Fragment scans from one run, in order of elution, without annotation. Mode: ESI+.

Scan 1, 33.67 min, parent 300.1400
283.2748  999 / 244.9622  932 / 218.1881  664 / 194.8494  574 / 112.1008  492 / 162.0121  454 / 266.3224  446 / 98.1118  400 / 127.0765  377 / 214.9788  367 / 209.2686  333 / 114.0201  258 / 227.1712  212 / 191.0235  189 / 263.7986  182 / 82.9432  163 / 106.0634  140 / 222.9686  128

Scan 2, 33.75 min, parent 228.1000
210.0716  999 / 211.0464  713 / 192.1967  422 / 193.0676  385 / 168.0682  353 / 170.1105  300 / 182.1616  261 / 169.1270  248 / 186.9996  231 / 112.1021  189 / 175.0001  159 / 200.2526  132 / 128.0773  131 / 181.1292  93 / 186.1131  86 / 204.9977  72 / 172.0231  69 / 198.1770  65 / 98.9561  65 / 138.9736  58 / 165.9037  52 / 86.0482  52

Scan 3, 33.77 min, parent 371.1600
355.0198  999 / 353.1902  650 / 259.1353  425 / 283.0682  288 / 311.1568  264 / 268.2115  255 / 288.9550  224 / 313.1382  222 / 128.9573  189 / 241.2229  182 / 147.0293  155 / 181.0948  136 / 325.1131  131 / 158.9816  129 / 312.0560  127 / 296.9111  126 / 235.0275  113 / 197.0818  112 / 354.2303  110 / 209.0965  103 / 239.0439  100 / 136.9861  93

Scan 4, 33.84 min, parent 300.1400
283.2541  999 / 282.2970  760 / 240.0907  490 / 160.0807  306 / 254.2191  286 / 245.1648  247 / 214.9429  194 / 258.1397  171 / 109.0057  146 / 162.0908  112 / 225.2497  97 / 143.8263  88 / 257.0456  68 / 178.1198  61 / 209.2252  50 / 180.9648  19

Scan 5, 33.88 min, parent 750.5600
692.2586  999 / 732.5474  997 / 690.4099  596 / 663.5247  442 / 733.4590  435 / 665.2746  385 / 615.0632  294 / 693.3242  288 / 704.6055  203 / 614.3080  200 / 731.8719  197 / 714.7748  158 / 564.6084  151 / 735.3878  136 / 689.6989  134 / 619.6872  131 / 674.8909  129 / 706.5126  127 / 604.5109  125 / 327.3391  121 / 668.2761  121 / 429.1245  118

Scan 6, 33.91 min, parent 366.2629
348.2164  999 / 284.2965  621 / 349.3478  619 / 275.2333  515 / 207.9248  496 / 348.2872  489 / 184.9753  456 / 104.0664  456 / 122.0654  453 / 156.8870  417

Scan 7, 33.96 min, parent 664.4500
552.3315  999 / 496.2685  641 / 608.3940  576 / 495.2654  262 / 551.3276  239 / 664.4597  120 / 647.5458  117 / 607.3875  62 / 629.5320  54 / 395.2644  54 / 440.2050  41 / 377.2542  19 / 439.1998  17 / 124.9714  11 / 357.1457  11

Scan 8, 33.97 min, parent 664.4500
608.3417  999 / 552.2781  165 / 607.4648  150 / 629.4539  97 / 646.4899  89 / 647.4186  85 / 551.3256  45 / 606.6243  10

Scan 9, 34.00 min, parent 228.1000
211.2271  999 / 210.1747  988 / 170.1034  643 / 168.0746  583 / 193.1804  519 / 192.1496  421 / 187.1112  284 / 182.0922  280 / 186.0941  240 / 169.1978  176 / 183.0870  120 / 108.0313  118 / 166.1958  104 / 200.0065  97 / 174.9729  84 / 137.0271  75 / 152.1333  75 / 139.9330  65 / 166.9080  63 / 138.0558  49 / 123.0493  36 / 199.1360  33

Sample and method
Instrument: LTQ Velos ETD
Sample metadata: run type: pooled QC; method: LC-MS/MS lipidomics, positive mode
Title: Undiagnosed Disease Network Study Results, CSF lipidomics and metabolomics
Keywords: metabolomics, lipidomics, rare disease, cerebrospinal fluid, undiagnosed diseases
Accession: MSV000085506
